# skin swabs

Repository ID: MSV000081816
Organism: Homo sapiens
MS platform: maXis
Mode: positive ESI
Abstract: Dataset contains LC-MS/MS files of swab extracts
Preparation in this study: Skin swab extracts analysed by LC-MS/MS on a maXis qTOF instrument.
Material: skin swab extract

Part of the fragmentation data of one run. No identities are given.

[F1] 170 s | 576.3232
x: 89.059, ab: 5
x: 103.038, ab: 8
x: 132.989, ab: 4
x: 133.085, ab: 4
x: 134.044, ab: 5
x: 136.070, ab: 4
x: 147.069, ab: 5
x: 160.126, ab: 5
x: 177.086, ab: 4
x: 192.096, ab: 4
x: 207.135, ab: 5
x: 235.121, ab: 6
x: 239.115, ab: 4
x: 279.152, ab: 5
x: 293.123, ab: 4
x: 309.142, ab: 6
x: 329.132, ab: 4
x: 517.244, ab: 12
x: 533.811, ab: 5
x: 561.303, ab: 4
x: 567.926, ab: 5
x: 576.322, ab: 100

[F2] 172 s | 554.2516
x: 98.057, ab: 5
x: 117.069, ab: 6
x: 129.099, ab: 7
x: 193.030, ab: 9
x: 193.078, ab: 6
x: 211.144, ab: 6
x: 267.156, ab: 5
x: 335.148, ab: 6
x: 339.168, ab: 5
x: 386.724, ab: 5
x: 437.238, ab: 19
x: 438.248, ab: 6
x: 472.221, ab: 5
x: 480.050, ab: 6
x: 495.237, ab: 29
x: 496.239, ab: 15
x: 497.247, ab: 10
x: 501.324, ab: 6
x: 533.190, ab: 5
x: 534.265, ab: 7
x: 551.310, ab: 5
x: 554.256, ab: 100

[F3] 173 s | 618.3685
x: 163.082, ab: 10
x: 200.109, ab: 12
x: 225.163, ab: 9
x: 242.199, ab: 10
x: 248.148, ab: 9
x: 260.108, ab: 11
x: 292.176, ab: 29
x: 296.858, ab: 11
x: 336.205, ab: 19
x: 337.203, ab: 12
x: 380.228, ab: 39
x: 381.222, ab: 12
x: 424.251, ab: 30
x: 425.252, ab: 10
x: 430.852, ab: 9
x: 457.132, ab: 9
x: 590.371, ab: 17
x: 602.330, ab: 10
x: 612.318, ab: 9
x: 613.657, ab: 14
x: 616.099, ab: 11
x: 618.370, ab: 100

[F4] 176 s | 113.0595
x: 95.049, ab: 34
x: 113.060, ab: 100

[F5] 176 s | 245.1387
x: 97.104, ab: 14
x: 110.101, ab: 18
x: 123.042, ab: 15
x: 124.047, ab: 29
x: 126.049, ab: 15
x: 135.079, ab: 17
x: 148.943, ab: 18
x: 169.017, ab: 19
x: 171.102, ab: 17
x: 172.104, ab: 10
x: 181.142, ab: 17
x: 209.112, ab: 15
x: 220.991, ab: 6
x: 226.142, ab: 13
x: 227.129, ab: 55
x: 228.133, ab: 13
x: 228.160, ab: 38
x: 245.135, ab: 100

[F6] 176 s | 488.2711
x: 93.069, ab: 25
x: 103.038, ab: 61
x: 139.055, ab: 17
x: 140.065, ab: 20
x: 186.126, ab: 23
x: 204.065, ab: 19
x: 217.149, ab: 22
x: 221.091, ab: 25
x: 229.113, ab: 19
x: 235.116, ab: 21
x: 265.076, ab: 18
x: 281.062, ab: 17
x: 285.132, ab: 37
x: 293.116, ab: 18
x: 347.178, ab: 19
x: 369.209, ab: 25
x: 376.707, ab: 29
x: 425.238, ab: 36
x: 428.668, ab: 29
x: 453.218, ab: 33
x: 476.004, ab: 17
x: 488.268, ab: 100

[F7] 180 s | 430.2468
x: 86.095, ab: 14
x: 102.091, ab: 16
x: 115.040, ab: 23
x: 159.065, ab: 15
x: 171.123, ab: 16
x: 197.130, ab: 12
x: 216.123, ab: 25
x: 217.129, ab: 20
x: 221.105, ab: 11
x: 228.067, ab: 11
x: 229.076, ab: 12
x: 234.085, ab: 10
x: 256.116, ab: 11
x: 329.212, ab: 11
x: 370.736, ab: 13
x: 373.220, ab: 21
x: 394.966, ab: 12
x: 403.178, ab: 12
x: 409.764, ab: 13
x: 419.247, ab: 15
x: 428.201, ab: 22
x: 430.242, ab: 100

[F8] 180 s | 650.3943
x: 89.063, ab: 10
x: 90.065, ab: 10
x: 126.053, ab: 7
x: 133.087, ab: 44
x: 175.088, ab: 7
x: 177.111, ab: 25
x: 178.063, ab: 7
x: 179.132, ab: 7
x: 188.131, ab: 11
x: 195.090, ab: 7
x: 221.153, ab: 8
x: 229.153, ab: 9
x: 248.153, ab: 7
x: 265.174, ab: 9
x: 271.148, ab: 8
x: 327.204, ab: 7
x: 375.252, ab: 10
x: 635.329, ab: 8
x: 635.385, ab: 100
x: 636.392, ab: 35
x: 648.383, ab: 9
x: 650.398, ab: 39

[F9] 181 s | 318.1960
x: 87.042, ab: 36
x: 89.058, ab: 59
x: 90.066, ab: 24
x: 99.045, ab: 26
x: 103.037, ab: 17
x: 107.086, ab: 15
x: 109.065, ab: 15
x: 114.075, ab: 18
x: 133.086, ab: 100
x: 155.070, ab: 14
x: 155.100, ab: 21
x: 167.075, ab: 12
x: 177.118, ab: 21
x: 178.116, ab: 22
x: 179.017, ab: 16
x: 194.047, ab: 14
x: 222.140, ab: 22
x: 258.165, ab: 13
x: 265.162, ab: 18
x: 276.122, ab: 14
x: 299.138, ab: 13
x: 301.096, ab: 12

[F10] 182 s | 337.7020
x: 87.041, ab: 33
x: 89.060, ab: 68
x: 117.092, ab: 34
x: 133.089, ab: 85
x: 134.115, ab: 36
x: 145.081, ab: 25
x: 157.104, ab: 23
x: 163.124, ab: 23
x: 166.095, ab: 100
x: 175.093, ab: 27
x: 177.110, ab: 62
x: 178.091, ab: 22
x: 217.154, ab: 23
x: 221.139, ab: 21
x: 235.180, ab: 21
x: 265.168, ab: 29
x: 276.150, ab: 34
x: 285.171, ab: 27
x: 287.147, ab: 23
x: 319.203, ab: 21
x: 329.193, ab: 60
x: 329.697, ab: 27

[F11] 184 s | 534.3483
x: 93.050, ab: 11
x: 103.039, ab: 8
x: 133.082, ab: 9
x: 149.095, ab: 9
x: 178.115, ab: 9
x: 191.122, ab: 7
x: 252.137, ab: 9
x: 272.085, ab: 7
x: 273.096, ab: 9
x: 282.136, ab: 6
x: 284.182, ab: 8
x: 329.160, ab: 8
x: 333.175, ab: 6
x: 352.134, ab: 6
x: 366.196, ab: 8
x: 372.226, ab: 8
x: 383.176, ab: 7
x: 392.208, ab: 7
x: 517.323, ab: 20
x: 518.319, ab: 15
x: 532.376, ab: 10
x: 534.345, ab: 100

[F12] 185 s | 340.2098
x: 89.060, ab: 42
x: 90.061, ab: 11
x: 102.065, ab: 8
x: 103.039, ab: 6
x: 110.069, ab: 6
x: 133.086, ab: 100
x: 134.090, ab: 13
x: 139.113, ab: 8
x: 155.106, ab: 14
x: 168.120, ab: 10
x: 177.111, ab: 45
x: 179.081, ab: 5
x: 198.133, ab: 6
x: 199.129, ab: 10
x: 200.194, ab: 5
x: 213.162, ab: 7
x: 215.136, ab: 8
x: 221.143, ab: 7
x: 247.172, ab: 8
x: 282.125, ab: 7
x: 302.849, ab: 11
x: 338.192, ab: 10
